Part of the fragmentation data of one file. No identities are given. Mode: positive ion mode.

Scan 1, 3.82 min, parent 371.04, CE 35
{"mz": [352.99,370.77,347.77,355.07,329.86,310.13,352.21,327.98,329.01,347.15], "h": [999,935,786,672,567,566,553,530,436,420]}

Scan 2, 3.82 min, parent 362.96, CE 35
{"mz": [318.72,317.81,319.78,321.96,362.84,339.89,344.22,345.12,336.62,335.97], "h": [999,677,457,447,404,372,370,336,237,226]}

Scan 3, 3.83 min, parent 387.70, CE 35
{"mz": [363.88,345.95,369.07,370.12,387.98,364.75,309.22,342.68,386.14,327.10], "h": [999,857,759,562,533,488,408,380,305,302]}

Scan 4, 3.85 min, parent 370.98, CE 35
{"mz": [347.83,370.88,310.01,329.11,347.03,353.10,352.32,329.91,328.18,327.10], "h": [999,572,561,556,521,504,497,299,291,287]}

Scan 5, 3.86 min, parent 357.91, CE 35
{"mz": [334.54,244.92,114.86,357.97,132.83,316.80,352.72,339.19,315.92,340.23], "h": [999,683,643,470,464,459,422,332,295,268]}

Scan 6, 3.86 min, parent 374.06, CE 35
{"mz": [350.70,373.98,355.46,345.91,333.00,356.22,329.97,346.99,332.00,329.21], "h": [999,570,435,280,265,238,223,189,176,159]}

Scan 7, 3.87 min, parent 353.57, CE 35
{"mz": [329.76,311.92,336.14,312.84,334.67,309.06,338.61,310.87,330.89,353.88], "h": [999,405,398,220,194,181,166,146,140,132]}

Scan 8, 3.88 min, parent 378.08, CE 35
{"mz": [321.97,333.88,354.88,359.58,377.80,332.91,334.98,265.70,247.76,303.86], "h": [999,562,372,335,330,287,268,259,253,246]}

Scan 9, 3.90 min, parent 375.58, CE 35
{"mz": [363.52,369.40,357.03,334.00,351.74,357.97,330.61,331.83,347.90,300.27], "h": [999,203,155,137,126,95,90,89,82,62]}

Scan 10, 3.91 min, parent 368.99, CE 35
{"mz": [368.89,327.12,350.71,345.88,328.16,340.89,344.77,282.08,324.93,309.08], "h": [999,937,837,692,591,433,395,331,320,296]}

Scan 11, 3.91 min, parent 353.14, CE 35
{"mz": [329.94,335.06,311.93,282.09,308.96,329.15,283.25,310.87,337.63,307.87], "h": [999,890,549,485,459,441,408,354,328,251]}

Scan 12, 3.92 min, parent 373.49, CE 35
{"mz": [357.15,356.37,355.09,349.94,332.04,309.09,364.22,314.01,328.91,312.93], "h": [999,452,438,334,299,252,247,216,203,176]}
